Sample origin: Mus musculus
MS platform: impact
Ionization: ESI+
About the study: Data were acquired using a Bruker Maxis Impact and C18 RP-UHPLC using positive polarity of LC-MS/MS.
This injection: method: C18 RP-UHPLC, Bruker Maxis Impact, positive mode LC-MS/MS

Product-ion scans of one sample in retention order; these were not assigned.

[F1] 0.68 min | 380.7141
[252.0730, 100]  [162.0772, 25]  [192.0515, 17]  [188.0567, 17]  [234.0619, 16]  [136.0611, 15]  [206.0675, 11]  [253.0761, 6]  [148.0616, 3]

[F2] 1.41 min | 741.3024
[274.0927, 100]  [534.2766, 41]  [292.1036, 35]  [167.0332, 22]  [197.0454, 17]  [204.0873, 17]  [306.1658, 16]  [535.2794, 15]  [229.1179, 14]  [275.0963, 12]  [189.0860, 11]  [186.0747, 10]  [516.2645, 10]  [399.1874, 10]  [495.1809, 10]  [256.0814, 9]  [196.0605, 9]  [126.0531, 8]  [417.1992, 8]  [219.1341, 8]  [316.1524, 8]  [121.0270, 8]

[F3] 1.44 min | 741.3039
[274.0919, 100]  [534.2769, 46]  [292.1019, 22]  [167.0337, 21]  [197.0446, 21]  [204.0871, 17]  [535.2811, 16]  [229.1181, 16]  [189.0879, 14]  [275.0951, 14]  [306.1647, 13]  [399.1881, 11]  [256.0827, 11]  [316.1492, 11]  [214.0702, 10]  [121.0285, 9]  [126.0541, 9]  [186.0755, 9]  [495.1813, 9]  [215.0548, 8]  [179.0345, 8]  [417.1963, 7]

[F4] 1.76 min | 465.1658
[130.0507, 100]  [145.0619, 64]  [199.0718, 37]  [177.0323, 25]  [270.1064, 23]  [241.0847, 16]  [298.1031, 16]  [228.0986, 14]  [316.1146, 14]  [258.0890, 13]  [136.0756, 12]  [102.0559, 11]  [154.0506, 10]  [243.0794, 10]  [169.0557, 10]  [153.0654, 10]  [211.0725, 10]  [201.1222, 10]  [213.0914, 10]  [217.0802, 9]  [162.0199, 9]  [125.0692, 8]

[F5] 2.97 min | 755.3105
[274.0923, 100]  [229.1547, 83]  [292.1027, 28]  [562.2907, 23]  [167.0344, 19]  [204.0858, 17]  [197.0447, 16]  [275.0965, 15]  [360.1945, 14]  [256.0813, 11]  [563.2922, 10]  [186.0776, 10]  [230.1604, 10]  [366.1381, 9]  [121.0276, 9]  [214.0697, 9]  [126.0548, 8]  [196.0611, 8]  [215.0545, 8]  [179.0345, 6]  [232.0824, 6]  [495.1828, 5]

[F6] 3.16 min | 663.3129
[628.3414, 100]  [629.3441, 34]  [175.1185, 25]  [386.1675, 20]  [202.0826, 18]  [145.0605, 17]  [368.1579, 14]  [285.1198, 14]  [531.2901, 12]  [136.0767, 10]  [303.1292, 10]  [155.0804, 10]  [361.1829, 9]  [517.2086, 8]  [185.0927, 8]  [611.3148, 7]  [233.0959, 7]  [630.3433, 7]  [341.1466, 6]  [268.1638, 6]  [242.1141, 6]  [344.1587, 6]

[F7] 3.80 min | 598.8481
[462.2681, 100]  [337.2531, 48]  [463.2715, 34]  [319.2424, 15]  [338.2567, 15]  [126.0216, 14]  [227.1432, 11]  [208.0639, 10]  [480.2785, 8]  [464.2693, 8]  [199.1485, 7]  [227.1798, 7]  [209.1325, 6]  [213.1641, 6]  [159.1169, 4]  [320.2459, 4]  [241.1954, 4]  [185.1307, 4]  [481.2812, 3]  [242.1501, 3]  [157.1341, 3]  [352.1578, 3]

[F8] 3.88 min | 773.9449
[480.2784, 100]  [462.2677, 58]  [481.2815, 31]  [126.0216, 21]  [337.2531, 20]  [463.2705, 18]  [355.2632, 13]  [498.2889, 12]  [482.2792, 9]  [464.2681, 5]  [338.2562, 5]  [319.2433, 4]  [499.2916, 4]  [356.2674, 4]  [373.2735, 3]  [516.2993, 3]  [450.2682, 3]  [208.0637, 3]  [161.1328, 3]  [159.1169, 3]

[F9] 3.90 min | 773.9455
[480.2784, 100]  [462.2678, 47]  [481.2818, 30]  [337.2532, 18]  [126.0216, 15]  [463.2713, 13]  [355.2640, 12]  [482.2802, 9]  [498.2884, 5]  [338.2571, 5]  [464.2683, 4]  [319.2427, 4]  [356.2665, 3]  [208.0641, 3]  [450.2687, 2]  [161.1328, 2]

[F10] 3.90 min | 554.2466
[554.2464, 100]  [536.2367, 22]  [537.2375, 7]  [518.2213, 5]  [519.2247, 3]  [538.2381, 2]  [462.2716, 2]  [337.2522, 1]  [520.2233, 1]  [102.0528, 1]  [129.0972, 1]  [539.2366, 1]  [201.1255, 1]

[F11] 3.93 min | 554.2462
[554.2471, 100]  [536.2352, 25]  [537.2356, 9]  [518.2256, 6]  [538.2377, 3]  [480.2834, 2]  [126.0228, 2]  [519.2195, 2]  [500.2150, 1]  [337.2537, 1]  [481.2869, 1]  [215.1361, 1]  [462.2609, 1]

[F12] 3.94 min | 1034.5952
[480.2784, 100]  [481.2818, 31]  [462.2680, 29]  [498.2890, 11]  [482.2799, 9]  [463.2711, 9]  [126.0216, 7]  [337.2534, 6]  [355.2638, 6]  [499.2925, 3]  [516.2995, 3]  [1031.5919, 3]  [464.2686, 2]  [1032.5946, 2]

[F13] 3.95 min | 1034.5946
[480.2784, 100]  [481.2818, 31]  [462.2678, 30]  [498.2890, 12]  [482.2797, 9]  [463.2713, 9]  [126.0215, 8]  [337.2528, 6]  [355.2636, 6]  [499.2924, 4]  [1031.5907, 3]  [516.2990, 3]  [464.2691, 2]  [1032.5939, 2]

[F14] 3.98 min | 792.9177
[480.2779, 100]  [462.2678, 63]  [126.0214, 54]  [500.2150, 43]  [536.2371, 42]  [518.2259, 37]  [337.2529, 31]  [481.2818, 28]  [355.2637, 25]  [463.2724, 16]  [501.2167, 12]  [537.2377, 10]  [338.2563, 10]  [319.2421, 9]  [519.2293, 9]  [482.2795, 9]  [661.2482, 8]  [464.2583, 8]  [498.2878, 7]  [538.2750, 7]  [554.2484, 6]  [159.1168, 6]

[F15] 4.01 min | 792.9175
[480.2790, 100]  [462.2684, 62]  [500.2141, 58]  [126.0214, 45]  [518.2227, 38]  [536.2357, 38]  [481.2813, 36]  [337.2515, 32]  [355.2635, 22]  [463.2692, 21]  [501.2174, 17]  [537.2394, 16]  [482.2844, 11]  [661.2512, 10]  [519.2260, 9]  [538.2662, 9]  [161.1325, 9]  [319.2442, 9]  [498.2916, 8]  [338.2599, 7]  [554.2451, 7]  [464.2712, 7]

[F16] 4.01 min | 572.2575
[215.1390, 100]  [217.1376, 58]  [245.1319, 30]  [552.2090, 22]  [534.1977, 16]  [328.2227, 13]  [554.2480, 11]  [216.1448, 10]  [516.1884, 8]  [218.1388, 8]  [172.1147, 7]  [553.2088, 6]  [126.0220, 6]  [246.1356, 5]  [86.0964, 5]  [183.1477, 4]  [480.2800, 4]  [211.1407, 4]  [462.2669, 4]  [570.2428, 3]  [70.0653, 3]  [201.1248, 3]

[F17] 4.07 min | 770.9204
[496.2734, 100]  [478.2624, 89]  [460.2518, 53]  [335.2376, 52]  [497.2758, 33]  [514.2831, 29]  [479.2649, 26]  [353.2476, 20]  [461.2564, 17]  [336.2408, 16]  [498.2754, 10]  [480.2650, 9]  [515.2874, 8]  [317.2258, 7]  [371.2572, 7]  [462.2555, 6]  [354.2511, 6]  [378.1737, 6]  [227.1419, 5]  [253.1590, 4]  [352.1595, 4]  [126.0213, 4]

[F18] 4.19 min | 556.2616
[554.2455, 100]  [536.2357, 16]  [215.1406, 8]  [120.0805, 5]  [183.1493, 5]  [211.1433, 5]  [554.7484, 5]  [518.2247, 5]  [185.1636, 5]  [213.1624, 4]  [197.1273, 4]  [187.1421, 4]  [229.1556, 4]  [537.2435, 3]  [538.2425, 3]  [86.0959, 3]  [524.2408, 3]  [169.1342, 2]  [535.2222, 2]  [166.0506, 2]  [539.2597, 2]  [520.2390, 2]

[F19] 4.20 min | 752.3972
[464.2831, 100]  [462.2678, 91]  [480.2774, 40]  [478.2631, 38]  [465.2866, 35]  [460.2535, 30]  [463.2706, 26]  [337.2527, 23]  [335.2361, 19]  [126.0213, 17]  [466.2832, 14]  [208.0625, 12]  [479.2660, 11]  [481.2841, 9]  [482.2928, 9]  [319.2418, 8]  [496.2771, 8]  [498.2843, 8]  [339.2693, 7]  [187.1444, 7]  [461.2567, 6]  [227.1443, 6]

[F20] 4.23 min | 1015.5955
[462.2678, 100]  [480.2785, 47]  [463.2710, 30]  [498.2892, 25]  [481.2821, 14]  [337.2533, 14]  [464.2762, 13]  [516.2991, 9]  [499.2920, 7]  [482.2832, 4]  [338.2577, 3]  [465.2800, 3]  [478.2629, 3]  [517.3026, 3]  [500.2912, 2]

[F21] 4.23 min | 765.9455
[462.2680, 100]  [463.2712, 28]  [480.2780, 26]  [337.2532, 23]  [464.2758, 11]  [498.2882, 10]  [481.2822, 8]  [338.2567, 7]  [319.2433, 5]  [126.0216, 3]  [227.1434, 3]  [499.2910, 3]  [208.0633, 3]  [482.2808, 3]  [516.3002, 3]  [465.2793, 2]  [352.1584, 2]

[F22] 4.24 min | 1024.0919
[462.2680, 100]  [480.2783, 53]  [498.2890, 31]  [463.2710, 23]  [516.2990, 13]  [481.2817, 12]  [337.2533, 12]  [499.2922, 9]  [464.2708, 7]  [482.2786, 4]  [517.3034, 4]  [500.2883, 3]  [338.2564, 2]

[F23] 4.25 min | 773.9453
[462.2681, 100]  [463.2715, 31]  [480.2787, 31]  [337.2531, 23]  [498.2893, 13]  [481.2817, 10]  [464.2693, 9]  [338.2564, 6]  [319.2432, 4]  [516.3002, 4]  [499.2925, 4]  [126.0215, 3]  [482.2809, 3]  [227.1435, 3]  [208.0641, 2]

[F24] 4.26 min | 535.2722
[462.2672, 100]  [337.2539, 38]  [463.2711, 25]  [148.0037, 25]  [484.2489, 20]  [500.2145, 16]  [518.2243, 13]  [319.2412, 13]  [413.2666, 13]  [502.2589, 12]  [338.2563, 12]  [395.2565, 10]  [480.2775, 9]  [227.1421, 9]  [126.0216, 9]  [464.2701, 8]  [208.0634, 8]  [520.2673, 6]  [501.2147, 5]  [485.2537, 5]  [519.2295, 5]  [213.1633, 4]

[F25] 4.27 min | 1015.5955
[462.2676, 100]  [480.2788, 46]  [498.2897, 30]  [463.2705, 27]  [481.2804, 16]  [337.2517, 13]  [464.2737, 12]  [516.2994, 9]  [499.2914, 7]  [482.2806, 4]  [517.3032, 4]  [338.2556, 3]  [465.2778, 3]  [319.2442, 3]

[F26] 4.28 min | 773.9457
[462.2680, 100]  [480.2788, 31]  [463.2713, 31]  [337.2534, 24]  [498.2887, 12]  [481.2819, 9]  [464.2690, 9]  [338.2566, 7]  [319.2419, 5]  [499.2928, 4]  [227.1433, 3]  [126.0215, 3]  [516.3000, 3]  [482.2812, 3]  [208.0639, 2]

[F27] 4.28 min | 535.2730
[462.2682, 100]  [337.2533, 37]  [148.0034, 34]  [463.2703, 24]  [484.2503, 22]  [500.2133, 17]  [413.2659, 14]  [126.0222, 13]  [518.2241, 13]  [227.1432, 13]  [319.2428, 12]  [502.2617, 12]  [208.0635, 8]  [464.2676, 8]  [338.2578, 8]  [520.2701, 8]  [395.2541, 7]  [480.2787, 7]  [501.2157, 6]  [199.1471, 5]  [519.2296, 5]  [159.1167, 5]

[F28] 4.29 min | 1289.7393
[462.2679, 100]  [480.2783, 90]  [498.2892, 79]  [1031.5916, 59]  [516.2995, 40]  [1032.5950, 33]  [463.2712, 25]  [481.2814, 24]  [499.2918, 21]  [1033.5939, 16]  [517.3036, 11]  [337.2525, 8]  [464.2701, 7]  [482.2805, 7]  [500.2890, 6]  [1034.5957, 6]  [1013.5819, 4]  [518.3007, 4]  [1014.5874, 2]

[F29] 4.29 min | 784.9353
[462.2681, 100]  [538.2810, 69]  [463.2726, 28]  [480.2785, 27]  [337.2537, 24]  [520.2694, 24]  [539.2855, 22]  [498.2899, 12]  [502.2606, 11]  [464.2720, 9]  [413.2653, 9]  [481.2793, 8]  [540.2822, 8]  [521.2756, 7]  [484.2498, 7]  [395.2553, 6]  [338.2580, 5]  [503.2601, 5]  [148.0032, 4]  [319.2441, 4]  [516.2998, 4]  [227.1420, 4]

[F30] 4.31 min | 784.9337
[462.2679, 100]  [538.2814, 68]  [463.2713, 33]  [337.2533, 30]  [480.2776, 29]  [520.2701, 27]  [539.2854, 21]  [502.2584, 15]  [498.2903, 11]  [481.2834, 10]  [413.2681, 10]  [464.2693, 9]  [338.2555, 9]  [484.2482, 8]  [395.2558, 7]  [521.2743, 7]  [540.2831, 6]  [319.2437, 6]  [148.0036, 5]  [503.2649, 5]  [499.2955, 4]  [485.2455, 4]

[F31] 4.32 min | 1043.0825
[462.2675, 100]  [538.2811, 67]  [480.2784, 61]  [498.2885, 40]  [463.2713, 28]  [481.2803, 19]  [539.2854, 19]  [516.3000, 19]  [1031.5927, 14]  [337.2549, 13]  [520.2692, 10]  [499.2918, 9]  [464.2693, 9]  [1032.5951, 8]  [540.2838, 6]  [482.2820, 5]  [1033.5997, 5]  [517.3024, 5]  [413.2669, 4]  [521.2743, 3]  [502.2625, 3]  [500.2894, 3]

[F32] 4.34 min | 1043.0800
[462.2679, 100]  [538.2821, 64]  [480.2776, 61]  [498.2885, 44]  [463.2713, 26]  [481.2823, 22]  [516.3005, 16]  [539.2849, 15]  [1031.5892, 14]  [337.2526, 14]  [499.2925, 12]  [520.2712, 11]  [464.2685, 8]  [1032.5927, 8]  [517.3019, 7]  [540.2833, 7]  [482.2829, 4]  [1033.5941, 4]  [338.2553, 4]  [521.2760, 4]  [500.2868, 4]  [502.2627, 4]

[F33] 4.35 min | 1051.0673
[462.2675, 100]  [480.2775, 61]  [538.2819, 44]  [498.2881, 39]  [463.2697, 29]  [516.2996, 18]  [481.2802, 16]  [499.2923, 15]  [337.2533, 15]  [539.2844, 14]  [464.2731, 10]  [500.2144, 9]  [1033.5142, 8]  [520.2711, 8]  [482.2818, 7]  [1032.5916, 6]  [1031.5916, 6]  [1015.5129, 6]  [517.3063, 5]  [961.4755, 5]  [554.2487, 5]  [1034.5186, 4]

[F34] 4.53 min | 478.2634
[151.0752, 100]  [191.1064, 22]  [464.2849, 13]  [289.1806, 13]  [175.0745, 12]  [126.0226, 12]  [271.1697, 10]  [217.0880, 8]  [208.0634, 7]  [339.2677, 6]  [177.0912, 5]  [201.1649, 5]  [149.0934, 5]  [337.2520, 5]  [215.1773, 5]  [247.0939, 5]  [147.1160, 5]  [462.2663, 5]  [161.1333, 4]  [213.1608, 4]  [107.0834, 4]  [123.0813, 4]

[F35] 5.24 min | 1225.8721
[373.2747, 100]  [355.2641, 58]  [374.2781, 25]  [817.5839, 20]  [356.2673, 14]  [818.5867, 10]  [391.2853, 7]  [799.5724, 6]  [375.2809, 3]  [800.5768, 3]  [819.5888, 3]

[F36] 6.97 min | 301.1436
[154.9409, 100]  [136.9305, 84]  [172.9522, 79]  [190.9628, 66]  [228.9781, 58]  [246.9889, 30]  [210.9677, 27]  [192.9583, 16]  [118.9198, 15]  [88.0396, 15]  [208.9719, 6]  [216.9759, 5]  [265.0018, 5]  [70.0288, 5]  [211.9670, 5]  [299.3535, 5]  [174.9464, 4]  [247.9843, 4]

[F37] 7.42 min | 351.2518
[311.1901, 100]  [329.2006, 76]  [351.2523, 60]  [312.1926, 55]  [330.2047, 35]  [149.0112, 32]  [131.0018, 23]  [293.1771, 18]  [223.0490, 16]  [167.0219, 14]  [112.0274, 9]  [294.1818, 9]  [313.1913, 8]  [150.0150, 5]  [315.1834, 5]  [121.0989, 5]  [121.0345, 4]  [295.1785, 4]  [149.1276, 4]  [93.0686, 3]  [331.2033, 3]  [95.0843, 3]

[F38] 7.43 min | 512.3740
[348.2430, 100]  [311.1898, 73]  [348.7442, 61]  [329.2013, 59]  [230.1356, 47]  [223.0497, 22]  [112.0282, 19]  [149.0121, 16]  [193.1174, 15]  [312.1919, 15]  [330.2036, 12]  [167.0220, 11]  [131.0014, 11]  [367.2154, 10]  [293.1772, 10]  [349.2464, 9]  [385.2278, 9]  [311.2588, 8]  [121.0328, 7]  [237.2201, 6]  [95.0857, 5]  [239.1401, 5]

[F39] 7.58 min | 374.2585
[337.2070, 100]  [149.0121, 48]  [131.0011, 40]  [167.0229, 36]  [112.0277, 28]  [355.2143, 17]  [319.1949, 15]  [338.2101, 15]  [81.0690, 14]  [197.1204, 10]  [263.2347, 9]  [95.0838, 9]  [223.0531, 9]  [206.1238, 8]  [109.0998, 8]  [112.9925, 6]  [245.2256, 5]

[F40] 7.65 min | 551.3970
[374.2587, 100]  [337.2057, 76]  [374.7602, 52]  [197.1200, 33]  [206.1254, 31]  [149.0118, 21]  [338.2101, 16]  [243.1434, 14]  [319.1954, 14]  [131.0017, 13]  [375.2600, 13]  [355.2166, 11]  [167.0228, 11]  [263.2368, 8]  [393.2338, 7]  [337.2743, 7]  [123.1165, 3]  [95.0850, 3]  [223.0491, 3]  [375.7630, 3]  [320.1982, 3]  [109.1018, 2]

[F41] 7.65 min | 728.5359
[374.2587, 100]  [377.2670, 99]  [374.7602, 54]  [378.2703, 16]  [375.2615, 16]  [337.2056, 10]  [206.1247, 8]  [197.1198, 7]  [243.1433, 6]  [375.7616, 3]  [393.2316, 3]  [376.2567, 2]  [319.1951, 2]  [263.2372, 2]

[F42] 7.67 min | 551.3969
[374.2590, 100]  [337.2062, 86]  [374.7603, 58]  [197.1193, 36]  [206.1251, 33]  [243.1434, 21]  [149.0123, 20]  [131.0012, 17]  [375.2622, 16]  [338.2090, 15]  [263.2382, 14]  [319.1945, 13]  [355.2160, 13]  [167.0211, 11]  [337.2765, 9]  [393.2341, 8]  [223.0488, 5]  [123.1162, 4]  [375.7645, 4]  [95.0870, 4]  [109.1017, 4]  [356.2208, 4]

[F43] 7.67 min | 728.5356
[377.2674, 100]  [374.2589, 49]  [374.7597, 24]  [378.2703, 15]  [375.2615, 7]  [337.2055, 6]  [197.1193, 5]  [206.1242, 5]  [243.1433, 4]

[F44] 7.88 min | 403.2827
[403.2828, 100]  [311.1893, 20]  [298.2566, 19]  [240.2683, 13]  [329.1981, 12]  [401.2922, 6]  [116.0568, 6]  [120.0787, 6]  [241.2736, 4]

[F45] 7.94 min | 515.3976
[350.2580, 100]  [350.7612, 62]  [231.1437, 59]  [331.2162, 54]  [223.0480, 36]  [387.2434, 35]  [405.2541, 19]  [313.2050, 18]  [112.0285, 18]  [149.0129, 15]  [240.1483, 14]  [131.0016, 13]  [351.2609, 13]  [332.2181, 11]  [167.0236, 10]  [121.0335, 8]  [313.2733, 8]  [388.2464, 8]  [349.2269, 8]  [359.2620, 7]  [95.0859, 7]  [314.2101, 6]

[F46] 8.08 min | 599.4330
[337.2051, 100]  [338.2076, 18]  [355.2161, 18]  [319.1957, 17]  [320.2027, 2]  [341.1984, 2]

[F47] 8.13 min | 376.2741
[339.2207, 100]  [357.2323, 42]  [149.0111, 29]  [223.0483, 17]  [340.2224, 17]  [131.0008, 16]  [167.0238, 16]  [321.2100, 15]  [358.2343, 12]  [244.1529, 10]  [112.0270, 9]  [135.1150, 7]  [322.2136, 6]  [207.1333, 6]  [247.2401, 5]  [339.2915, 5]  [109.1020, 5]  [376.2724, 5]  [121.0332, 4]  [83.0861, 4]  [97.1034, 4]  [343.2133, 3]

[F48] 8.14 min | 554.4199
[376.2726, 100]  [376.7756, 53]  [339.2209, 41]  [244.1508, 32]  [357.2309, 26]  [377.2805, 17]  [223.0488, 13]  [207.1330, 12]  [321.2103, 9]  [340.2214, 9]  [149.0133, 8]  [339.2925, 8]  [395.2488, 8]  [112.0266, 7]  [358.2349, 5]  [130.9998, 5]  [135.1177, 4]  [265.2502, 4]  [378.2690, 3]  [245.1512, 3]  [167.0226, 3]  [396.2572, 3]

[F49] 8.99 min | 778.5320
[126.0218, 100]  [480.2795, 55]  [462.2669, 52]  [355.2652, 27]  [337.2545, 26]  [481.2834, 20]  [463.2689, 19]  [319.2437, 14]  [213.1635, 12]  [338.2556, 10]  [208.0639, 9]  [175.1486, 6]  [314.1422, 6]  [159.1196, 6]  [356.2668, 6]  [482.2773, 6]  [450.2686, 6]  [464.2682, 6]  [128.0170, 6]  [320.2538, 5]  [307.2357, 5]  [353.2492, 4]

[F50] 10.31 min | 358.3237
[219.1744, 100]  [203.1443, 20]  [273.2221, 15]  [220.1758, 13]  [343.3005, 12]  [358.3287, 8]  [217.1602, 6]  [205.1578, 5]  [341.2873, 3]  [344.3018, 3]  [161.0940, 3]

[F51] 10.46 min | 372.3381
[233.1903, 100]  [217.1600, 27]  [234.1920, 11]  [58.7130, 3]
